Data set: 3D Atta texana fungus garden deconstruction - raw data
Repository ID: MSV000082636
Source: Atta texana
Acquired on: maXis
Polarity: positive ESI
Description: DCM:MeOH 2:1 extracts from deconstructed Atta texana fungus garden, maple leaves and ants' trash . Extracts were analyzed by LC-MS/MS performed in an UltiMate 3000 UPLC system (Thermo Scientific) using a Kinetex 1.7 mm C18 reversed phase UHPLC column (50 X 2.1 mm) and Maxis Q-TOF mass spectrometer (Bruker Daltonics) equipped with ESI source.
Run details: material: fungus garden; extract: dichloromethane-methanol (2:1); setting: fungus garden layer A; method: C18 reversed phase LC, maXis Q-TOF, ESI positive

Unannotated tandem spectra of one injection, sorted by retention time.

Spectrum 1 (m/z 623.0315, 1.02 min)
393.9709:369 413.9796:214 415.9718:170 455.9885:223 475.9944:199 477.9924:365 540.0048:999 541.0082:188 558.0171:466 623.0345:672

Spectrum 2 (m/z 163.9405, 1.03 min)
103.0557:86 116.0493:310 117.0523:82 130.0457:56 134.0549:64 135.0833:52 144.0447:261 145.0501:120 146.0553:45 162.0562:999

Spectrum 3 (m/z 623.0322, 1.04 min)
331.9539:112 393.9704:207 413.9771:147 415.9735:153 455.9875:191 475.9943:221 477.9890:381 540.0062:966 558.0165:332 623.0326:999

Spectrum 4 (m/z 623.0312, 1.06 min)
393.9711:221 413.9766:120 415.9729:132 455.9882:146 475.9940:230 477.9906:353 540.0065:993 541.0099:114 558.0165:309 623.0320:999

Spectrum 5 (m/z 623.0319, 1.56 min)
331.9528:110 393.9701:226 413.9775:156 415.9718:139 455.9866:200 475.9933:215 477.9893:351 540.0054:999 558.0163:320 623.0313:902

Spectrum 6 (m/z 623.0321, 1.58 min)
393.9709:246 413.9773:159 415.9720:151 455.9874:220 475.9935:226 477.9893:365 540.0062:999 541.0085:144 558.0171:364 623.0315:931

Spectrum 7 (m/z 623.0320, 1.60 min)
393.9701:212 413.9772:160 415.9738:136 455.9874:203 475.9935:228 477.9890:373 540.0057:999 541.0082:132 558.0165:336 623.0316:998

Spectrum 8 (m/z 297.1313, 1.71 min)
118.0689:165 119.0505:219 136.0754:999 137.0805:123 139.0714:110 157.1349:99 235.0620:130 279.1271:169 295.1144:256 297.1306:659

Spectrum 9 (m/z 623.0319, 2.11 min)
393.9714:227 413.9754:147 415.9727:157 455.9880:201 475.9934:247 477.9891:391 540.0054:999 541.0073:131 558.0171:329 623.0316:937

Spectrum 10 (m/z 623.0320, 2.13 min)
393.9701:209 413.9778:125 415.9725:123 455.9865:195 475.9941:218 477.9890:387 540.0062:999 541.0085:114 558.0170:323 623.0317:977

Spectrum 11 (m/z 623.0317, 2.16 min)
393.9694:208 413.9749:125 415.9708:120 455.9869:197 475.9927:211 477.9894:362 540.0057:969 541.0092:107 558.0161:299 623.0314:999

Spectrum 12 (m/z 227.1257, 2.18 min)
105.0711:85 107.0841:91 123.0790:104 133.0687:97 135.0802:133 137.0969:87 145.1007:93 182.0839:121 182.1550:104 227.1256:999

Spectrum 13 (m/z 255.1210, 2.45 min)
107.0860:243 119.0860:253 133.1013:251 135.0796:306 141.0547:249 151.0767:313 175.0745:240 175.1088:253 179.0700:248 255.1229:999

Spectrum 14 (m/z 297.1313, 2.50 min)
105.0701:136 120.0809:123 147.0793:128 161.0945:124 193.0870:113 235.1352:112 279.1222:224 281.1404:106 295.1162:121 297.1302:999

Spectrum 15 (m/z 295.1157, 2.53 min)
123.0828:176 143.0843:157 159.0841:237 161.0982:160 167.1088:162 205.0827:160 219.0562:176 277.1038:162 279.1220:191 295.1166:999

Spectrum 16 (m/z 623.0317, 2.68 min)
393.9696:223 413.9766:160 415.9720:155 455.9860:197 475.9934:228 477.9893:381 540.0060:999 541.0088:118 558.0156:326 623.0317:928

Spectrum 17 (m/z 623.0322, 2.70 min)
393.9709:205 413.9773:155 415.9737:136 455.9875:187 475.9942:231 477.9896:363 540.0058:980 541.0088:126 558.0154:335 623.0312:999

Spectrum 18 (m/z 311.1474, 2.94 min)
109.0674:255 135.0818:234 145.1024:218 147.0798:226 154.0889:231 163.0768:209 173.0978:209 309.1318:424 309.1670:267 311.1454:999

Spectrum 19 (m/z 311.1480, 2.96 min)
107.0863:250 111.0804:332 131.0859:196 133.1014:227 145.0981:206 175.1127:231 208.0969:300 293.1363:258 309.1265:297 311.1457:999

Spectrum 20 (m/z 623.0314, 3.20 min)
393.9703:224 413.9758:165 415.9726:132 455.9857:202 475.9931:243 477.9891:407 540.0056:999 541.0067:123 558.0157:374 623.0308:966

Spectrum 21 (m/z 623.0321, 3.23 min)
393.9697:225 413.9756:137 415.9724:137 455.9864:178 475.9934:201 477.9887:370 540.0052:999 541.0084:117 558.0147:312 623.0306:962

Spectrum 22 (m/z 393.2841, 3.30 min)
95.0841:545 107.0854:962 109.0664:529 109.1013:716 119.0844:532 121.1007:526 133.1003:999 175.1452:527 187.1122:539 187.1473:854

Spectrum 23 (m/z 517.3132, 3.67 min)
119.0857:451 163.1113:352 175.1090:392 189.1264:545 191.1036:454 213.1254:352 239.1382:354 302.1975:915 483.3091:874 517.3172:999

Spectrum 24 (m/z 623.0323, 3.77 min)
331.9537:127 393.9697:229 413.9760:143 415.9716:127 455.9879:193 475.9934:218 477.9886:411 540.0061:999 558.0159:340 623.0309:961

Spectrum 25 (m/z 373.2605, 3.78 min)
123.1172:398 133.1032:443 145.1016:480 147.1147:571 149.0961:432 149.1337:535 175.1121:391 207.1375:580 355.2588:472 373.2631:999

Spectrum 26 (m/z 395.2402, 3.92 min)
121.1010:86 133.1029:119 171.1153:114 185.1342:95 207.1180:115 215.1044:77 335.2530:91 377.2296:132 393.2267:190 395.2383:999

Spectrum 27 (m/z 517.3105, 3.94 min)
133.1002:661 135.0814:581 145.1011:845 171.1144:599 173.1322:940 199.1110:591 205.1210:611 229.1204:542 515.3011:710 517.3058:999

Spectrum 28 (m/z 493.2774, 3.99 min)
107.0848:183 145.1010:302 159.1175:173 175.1105:248 189.0896:190 191.1069:174 287.1663:171 475.2642:176 491.2633:453 493.2758:999

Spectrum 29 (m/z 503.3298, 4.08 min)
109.1017:857 133.1015:791 147.1171:911 159.1162:831 173.1316:922 177.0914:758 189.1270:793 295.1321:769 313.1446:765 503.3307:999

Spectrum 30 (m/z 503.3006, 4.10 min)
133.0999:775 135.1171:757 145.1023:902 157.0990:821 159.1163:999 165.0895:817 171.1169:849 175.1103:810 185.1312:928 203.1438:878

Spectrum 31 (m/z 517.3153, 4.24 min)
121.1014:999 123.1166:655 159.1184:631 175.1115:744 177.0908:878 183.1151:671 189.1280:856 201.1294:685 499.3086:732 517.3100:880

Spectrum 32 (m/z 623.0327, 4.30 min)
393.9707:230 413.9761:138 415.9710:137 455.9865:201 475.9926:211 477.9885:400 540.0052:999 541.0089:133 558.0154:345 623.0307:916

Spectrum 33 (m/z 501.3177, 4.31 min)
119.0852:598 121.1028:589 147.1160:631 149.0952:622 165.0913:607 173.1334:707 185.1321:953 187.1472:597 229.1219:643 501.3139:999

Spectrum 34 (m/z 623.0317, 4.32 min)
331.9532:124 393.9705:226 413.9761:166 415.9727:151 455.9879:201 475.9939:228 477.9900:369 540.0056:996 558.0162:366 623.0312:999

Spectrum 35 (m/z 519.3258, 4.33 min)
133.1013:571 147.1173:683 159.1159:769 173.1315:537 177.0900:641 187.1117:531 190.0491:754 191.1059:590 517.2770:688 517.3123:999

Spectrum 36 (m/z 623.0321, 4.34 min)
393.9702:233 413.9753:141 415.9711:151 455.9877:204 475.9925:241 477.9891:415 540.0046:999 541.0071:125 558.0163:349 623.0310:953

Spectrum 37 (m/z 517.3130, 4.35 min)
109.1024:424 133.1022:477 147.1167:653 157.1022:415 159.1151:417 161.0968:423 219.1356:472 499.3038:515 515.2962:531 517.3086:999

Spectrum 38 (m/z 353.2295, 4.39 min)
119.0852:248 123.0786:192 137.0962:155 145.0997:129 157.0995:140 189.1297:128 213.0641:265 240.0750:138 351.2106:253 353.2265:999

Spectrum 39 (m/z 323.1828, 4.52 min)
95.0839:103 109.1018:115 120.0438:92 121.1000:130 133.0989:148 155.0835:94 162.0919:169 175.1148:134 205.1294:91 323.1833:999

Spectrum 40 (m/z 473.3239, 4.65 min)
133.0993:916 145.1011:590 153.0893:544 159.1165:695 185.1315:586 199.1476:572 201.1244:675 285.1840:599 413.3037:783 473.3221:999

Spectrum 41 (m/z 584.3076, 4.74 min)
136.0594:27 160.0609:76 178.0731:40 270.1715:167 271.1740:29 288.1812:999 289.1833:206 384.2006:25 558.0209:26 584.3049:117

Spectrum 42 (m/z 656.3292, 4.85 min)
133.1010:24 160.0626:108 178.0711:42 270.1707:255 271.1746:48 288.1809:999 289.1845:183 290.1828:28 456.2250:35 656.3275:247

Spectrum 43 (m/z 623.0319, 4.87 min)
393.9714:226 413.9764:152 415.9723:149 455.9866:212 475.9920:251 477.9891:412 540.0059:999 541.0090:128 558.0157:325 623.0318:901

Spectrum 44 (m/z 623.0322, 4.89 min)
331.9540:131 393.9705:239 413.9756:146 415.9724:125 455.9862:183 475.9929:241 477.9892:387 540.0058:999 558.0164:336 623.0309:947

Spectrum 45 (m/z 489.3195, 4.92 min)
107.0864:617 109.1007:683 131.0868:662 157.1008:652 159.1158:999 173.1336:662 175.1454:671 187.1484:594 189.1631:910 199.1471:794

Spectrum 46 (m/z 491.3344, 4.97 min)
121.1000:625 133.1021:502 135.1156:559 137.1315:519 145.1016:871 147.1165:449 159.1164:699 173.1307:525 185.1322:505 491.3331:999

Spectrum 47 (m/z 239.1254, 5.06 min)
109.0291:79 119.0794:40 132.0885:44 133.1023:76 136.1107:145 147.0845:181 176.0725:46 178.1221:999 179.1207:50 220.1733:46

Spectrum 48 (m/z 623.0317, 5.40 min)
393.9702:197 413.9760:157 415.9720:109 455.9861:163 475.9926:189 477.9892:364 540.0058:922 541.0068:123 558.0151:307 623.0314:999

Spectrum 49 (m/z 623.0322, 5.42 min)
393.9706:239 413.9764:144 415.9725:131 455.9867:218 475.9931:223 477.9886:372 540.0057:999 558.0171:352 562.2612:133 623.0314:893

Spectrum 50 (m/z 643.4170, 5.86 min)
246.1615:131 330.2029:157 331.1883:252 332.1864:92 333.2017:999 334.2025:210 335.2186:425 509.1761:145 554.2130:134 555.2170:113

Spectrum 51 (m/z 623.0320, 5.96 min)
331.9540:113 393.9709:214 413.9760:143 415.9724:150 455.9870:202 475.9934:217 477.9892:393 540.0056:999 558.0162:331 623.0314:874

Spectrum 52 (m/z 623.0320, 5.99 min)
393.9706:189 413.9773:131 415.9728:139 455.9864:172 475.9936:207 477.9886:364 540.0057:999 541.0090:132 558.0167:330 623.0309:945

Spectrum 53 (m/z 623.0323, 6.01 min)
331.9530:118 393.9711:245 413.9757:149 415.9716:145 455.9884:199 475.9922:252 477.9886:402 540.0061:999 558.0161:353 623.0322:944

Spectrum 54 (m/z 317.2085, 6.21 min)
133.0992:85 145.1001:84 147.1183:61 155.1082:66 189.1586:82 199.1526:62 205.1595:63 315.1515:77 315.2794:75 317.2089:999

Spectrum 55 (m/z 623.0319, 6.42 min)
331.9533:137 393.9703:225 415.9732:152 455.9865:194 475.9930:259 477.9891:416 540.0062:999 558.0165:354 607.2550:211 623.0314:930

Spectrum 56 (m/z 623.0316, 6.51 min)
393.9706:205 413.9776:144 415.9734:144 455.9866:178 475.9923:198 477.9892:385 540.0052:934 541.0088:134 558.0154:301 623.0315:999

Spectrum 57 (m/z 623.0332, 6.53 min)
331.9522:125 393.9712:236 413.9766:116 415.9733:122 455.9859:192 475.9935:220 477.9887:424 540.0057:999 558.0169:344 623.0322:953

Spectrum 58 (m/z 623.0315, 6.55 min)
393.9713:222 413.9758:158 415.9712:138 455.9861:191 475.9934:244 477.9901:369 540.0062:982 541.0117:117 558.0168:350 623.0327:999

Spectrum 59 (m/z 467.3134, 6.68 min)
109.0973:124 125.0599:121 135.1174:191 147.1179:120 149.0578:124 157.0977:125 159.1154:163 195.1152:124 219.1746:146 467.3114:999

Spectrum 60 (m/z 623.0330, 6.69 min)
393.9709:182 413.9770:131 415.9727:113 455.9885:196 475.9935:206 477.9904:373 540.0060:958 541.0105:102 558.0165:354 623.0327:999

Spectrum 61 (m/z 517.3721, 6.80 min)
133.1008:328 145.1014:417 147.1171:352 157.1004:385 159.1159:411 161.1327:390 201.1627:349 215.1800:319 217.1587:359 517.3719:999

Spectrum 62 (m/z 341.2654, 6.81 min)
95.0859:50 109.1028:60 135.1173:37 147.1187:37 161.1324:53 189.1651:53 280.2675:37 283.2582:38 298.2653:36 341.2663:999

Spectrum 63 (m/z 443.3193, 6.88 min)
107.0847:764 109.1009:690 121.1006:576 133.1008:747 145.1006:999 147.1168:995 149.1313:646 173.1325:739 269.1896:658 315.2336:705

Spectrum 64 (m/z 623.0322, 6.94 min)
393.9706:242 413.9774:147 455.9873:191 475.9937:189 477.9895:377 540.0061:959 547.2327:192 558.0183:313 607.2552:243 623.0316:999

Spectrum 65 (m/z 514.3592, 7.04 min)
149.1316:414 173.0944:547 201.1617:430 245.1505:859 313.2085:999 389.2492:634 437.3402:470 447.2893:576 481.3255:572 511.3120:411

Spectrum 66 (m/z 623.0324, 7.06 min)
393.9708:195 413.9757:138 415.9707:122 455.9861:191 475.9940:230 477.9894:371 540.0056:999 541.0074:129 558.0165:334 623.0316:968

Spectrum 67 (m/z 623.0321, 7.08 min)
331.9535:127 393.9702:209 413.9763:130 415.9715:130 455.9870:186 475.9944:186 477.9882:406 540.0060:924 558.0181:307 623.0325:999

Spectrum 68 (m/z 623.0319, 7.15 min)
393.9695:200 413.9756:146 455.9870:170 475.9935:236 477.9891:389 540.0061:999 558.0166:324 565.2440:125 593.2393:153 623.0312:909

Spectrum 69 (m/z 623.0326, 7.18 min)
331.9549:121 393.9714:215 415.9729:145 455.9884:177 475.9939:223 477.9901:403 540.0059:996 541.0107:113 558.0162:350 623.0313:999

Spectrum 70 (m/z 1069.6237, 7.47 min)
591.2615:89 593.2435:40 607.2545:510 608.2537:233 609.2689:999 610.2737:386 611.2756:107 623.2512:349 624.2509:114 625.2549:34

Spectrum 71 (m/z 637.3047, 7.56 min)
337.0240:575 393.0865:628 525.1829:492 526.1855:157 552.2714:601 553.2744:182 581.2438:999 582.2472:268 635.2872:291 637.3028:261

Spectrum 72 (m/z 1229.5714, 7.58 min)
593.2744:999 594.2772:407 595.2808:87 639.2791:171 640.2825:52

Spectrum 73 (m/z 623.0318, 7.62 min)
393.9699:209 413.9783:155 415.9713:147 455.9868:197 475.9952:198 477.9887:403 540.0054:940 541.0084:109 558.0165:374 623.0310:999

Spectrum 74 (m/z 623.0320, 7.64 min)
393.9708:233 413.9783:144 415.9738:144 455.9871:184 475.9953:220 477.9892:386 540.0068:999 541.0104:118 558.0174:314 623.0320:916

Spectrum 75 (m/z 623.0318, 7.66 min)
393.9701:176 413.9763:130 415.9727:123 455.9868:171 475.9950:168 477.9885:363 540.0049:902 541.0098:113 558.0154:276 623.0315:999

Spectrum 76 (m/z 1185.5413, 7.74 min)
184.0730:96 295.1029:70 575.5007:91 577.5142:96 591.2561:616 592.2614:140 593.2761:999 594.2734:319 595.2850:99 639.2834:74

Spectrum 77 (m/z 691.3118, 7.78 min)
460.2220:20 461.2298:18 533.2535:27 534.2577:18 592.2704:19 593.2754:127 594.2791:40 631.2910:137 632.2936:47 691.3112:999

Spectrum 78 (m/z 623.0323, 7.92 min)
393.9712:210 413.9761:110 415.9720:147 455.9881:158 475.9930:203 477.9880:381 540.0061:999 541.0081:123 558.0182:305 623.0321:986

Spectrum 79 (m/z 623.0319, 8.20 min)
393.9702:214 413.9777:142 415.9716:103 455.9870:150 475.9940:190 477.9885:372 540.0060:954 541.0086:104 558.0168:304 623.0320:999

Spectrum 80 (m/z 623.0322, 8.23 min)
393.9698:197 413.9770:126 415.9724:137 455.9877:194 475.9924:215 477.9882:363 540.0056:966 541.0069:106 558.0163:316 623.0310:999

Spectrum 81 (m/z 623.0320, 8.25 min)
331.9545:121 393.9702:237 413.9753:148 415.9714:146 455.9875:224 475.9936:261 477.9897:454 540.0054:955 558.0162:377 623.0325:999

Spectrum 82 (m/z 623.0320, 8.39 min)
393.9722:235 413.9760:145 415.9719:136 455.9852:193 475.9927:210 477.9896:381 540.0060:999 541.0078:121 558.0170:321 623.0311:984

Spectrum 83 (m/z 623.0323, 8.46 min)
393.9709:187 455.9877:155 475.9941:218 477.9886:385 540.0057:991 558.0173:300 561.2854:516 562.2897:215 621.3051:558 623.0323:999

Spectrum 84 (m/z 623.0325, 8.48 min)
393.9700:245 413.9767:178 415.9727:136 455.9860:197 475.9936:215 477.9888:405 540.0067:999 541.0074:146 558.0160:299 623.0309:986

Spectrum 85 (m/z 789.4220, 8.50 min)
184.0728:999 185.0764:102 257.2232:124 274.2520:112 275.2359:96 290.2495:71 556.5115:75 592.2679:70 593.2717:131 789.4231:275

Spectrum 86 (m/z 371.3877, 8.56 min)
95.0868:109 97.1020:999 98.1060:106 109.1006:82 111.1176:487 112.1221:42 135.1148:50 137.1350:44 191.1050:29 369.2908:29

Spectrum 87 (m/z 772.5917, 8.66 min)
184.0734:518 264.2703:238 280.2660:364 290.2499:204 292.2620:999 300.2912:178 310.2742:292 334.1645:215 574.5187:201 592.5250:213

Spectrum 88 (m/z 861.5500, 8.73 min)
163.1121:193 415.1740:999 416.1787:176 471.2381:827 472.2372:262 527.3009:725 528.3070:200 563.2225:225 731.4089:139 861.5511:134

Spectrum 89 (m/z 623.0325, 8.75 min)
393.9705:226 413.9768:146 415.9716:113 455.9883:198 475.9938:213 477.9901:372 540.0060:999 541.0086:130 558.0165:302 623.0319:934

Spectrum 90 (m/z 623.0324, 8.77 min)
331.9559:134 393.9705:218 413.9779:155 455.9876:201 475.9928:226 477.9894:405 540.0067:999 541.0084:132 558.0156:346 623.0323:978

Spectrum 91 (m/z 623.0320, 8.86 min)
393.9705:192 413.9763:147 415.9729:160 455.9876:188 475.9943:219 477.9893:411 540.0064:999 541.0080:116 558.0179:321 623.0319:930

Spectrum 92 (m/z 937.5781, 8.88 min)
591.2613:357 592.2662:299 593.2721:460 594.2795:260 609.2690:239 917.5363:314 918.5455:287 919.5457:306 935.5535:486 937.5737:999

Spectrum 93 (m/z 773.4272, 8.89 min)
184.0735:622 195.0040:94 345.2226:103 533.2535:459 534.2575:170 592.2662:516 593.2753:999 594.2792:407 595.2850:136 773.4287:566

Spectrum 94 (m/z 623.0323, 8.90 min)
331.9555:127 393.9717:217 413.9751:113 455.9868:168 475.9932:195 477.9882:353 540.0057:965 541.0063:119 558.0162:279 623.0317:999

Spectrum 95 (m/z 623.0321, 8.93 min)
393.9713:217 413.9775:147 415.9723:144 455.9877:213 475.9943:219 477.9897:354 540.0057:999 541.0066:131 558.0167:295 623.0322:938

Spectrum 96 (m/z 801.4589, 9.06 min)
492.1749:111 493.1767:36 533.2542:483 534.2574:173 535.2602:33 592.2684:435 593.2748:999 594.2773:335 595.2834:76 801.4576:464

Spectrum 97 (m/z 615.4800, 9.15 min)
177.0883:999 178.0900:69 193.1189:280 194.1200:41 309.2049:117 310.2127:44 337.2351:174 338.2381:33 469.3471:48 613.4612:34

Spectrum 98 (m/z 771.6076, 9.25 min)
181.1243:262 184.0726:604 195.0035:999 228.0827:200 333.0731:616 340.2103:651 365.1023:391 452.3320:486 512.3547:240 666.5298:573

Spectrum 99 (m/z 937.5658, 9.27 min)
378.1912:632 537.2531:330 593.2702:383 599.2453:454 659.2717:999 660.2732:358 675.3203:569 917.5380:343 935.5522:670 937.5669:699

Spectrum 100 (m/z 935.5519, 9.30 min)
591.2603:695 592.2668:318 593.2770:491 607.2491:277 609.2717:464 675.3143:242 915.5295:238 917.5401:307 933.5443:398 935.5529:999

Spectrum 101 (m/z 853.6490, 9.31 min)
242.1556:118 288.1579:155 306.1676:137 316.1546:152 332.1508:89 334.1646:999 335.1671:215 352.1750:933 353.1813:299 853.6511:222

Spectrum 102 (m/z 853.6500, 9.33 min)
288.1589:217 316.1588:258 334.1646:999 335.1732:275 352.1772:881 353.1827:247 366.2285:197 538.3749:219 752.5673:183 853.6463:221

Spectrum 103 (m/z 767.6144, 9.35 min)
195.0027:249 244.1323:107 290.1376:132 306.1352:122 308.1491:999 309.1548:158 382.2202:266 424.2675:205 554.4032:122 666.5325:236

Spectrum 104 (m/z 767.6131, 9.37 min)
195.0041:269 234.1521:66 244.1330:75 262.1440:117 280.1544:85 290.1404:110 308.1505:999 309.1519:151 326.1585:96 767.6111:105

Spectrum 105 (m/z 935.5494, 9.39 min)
520.2433:263 591.2607:416 593.2766:315 607.2566:251 609.2666:375 639.2429:460 917.5433:409 918.5496:268 933.5364:321 935.5528:999

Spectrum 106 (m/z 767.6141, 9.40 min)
195.0032:224 244.1325:90 251.0933:157 262.1462:177 280.1553:139 290.1386:125 306.1328:87 308.1485:999 309.1502:167 326.1602:114

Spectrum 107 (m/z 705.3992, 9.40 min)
187.1478:31 199.1484:23 203.1796:22 461.2378:25 515.2404:31 593.2750:35 645.3817:227 646.3821:97 703.5281:23 705.4001:999

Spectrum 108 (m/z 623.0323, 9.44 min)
331.9572:110 393.9721:196 413.9787:139 415.9711:184 455.9877:209 475.9919:233 477.9890:375 540.0075:999 558.0155:289 623.0320:906

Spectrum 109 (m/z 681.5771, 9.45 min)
159.1176:149 192.1384:202 220.0963:156 262.1087:803 264.1236:999 265.1246:161 280.1207:392 282.1359:621 282.2829:162 283.1367:204

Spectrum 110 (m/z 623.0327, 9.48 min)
393.9705:198 413.9778:141 415.9725:160 455.9884:174 475.9949:275 477.9897:324 540.0068:999 541.0060:138 558.0187:319 623.0322:988

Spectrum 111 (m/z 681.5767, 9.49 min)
190.1219:133 192.1396:202 218.1198:119 225.0735:55 236.1316:64 264.1227:999 265.1249:225 282.1336:367 283.1408:82 577.4147:70

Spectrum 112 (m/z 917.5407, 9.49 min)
520.2478:583 533.2565:390 548.2776:326 575.2659:287 592.2648:325 593.2764:999 594.2775:422 901.5400:287 915.5963:843 917.5413:481

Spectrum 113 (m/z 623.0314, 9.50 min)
331.9547:138 393.9691:305 413.9773:183 415.9723:183 455.9868:222 475.9963:229 477.9907:335 540.0056:999 558.0165:350 623.0327:919

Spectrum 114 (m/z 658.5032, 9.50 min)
167.1037:58 205.1239:57 225.0713:57 285.1198:109 322.1268:57 434.2530:51 546.3772:263 547.3782:121 656.4866:49 658.5004:999

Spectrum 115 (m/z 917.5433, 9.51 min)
520.2477:390 533.2582:444 592.2664:523 593.2748:999 594.2750:378 623.2474:333 639.2462:325 901.5418:291 915.6013:374 917.5356:407

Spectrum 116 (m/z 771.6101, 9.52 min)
182.0802:526 195.0038:999 228.0865:797 276.2687:702 290.2837:911 291.2863:347 554.4031:528 572.5424:309 666.5294:980 667.5300:476

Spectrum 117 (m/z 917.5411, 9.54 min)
520.2441:396 533.2533:462 591.2628:422 592.2663:584 593.2773:999 594.2769:487 609.2734:314 705.3306:544 901.5528:309 917.5474:369

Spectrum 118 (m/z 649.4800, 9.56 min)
187.1472:24 204.1130:135 222.1267:31 257.1127:23 405.3488:23 468.3581:178 469.3604:80 495.2627:55 647.4730:27 649.4790:999
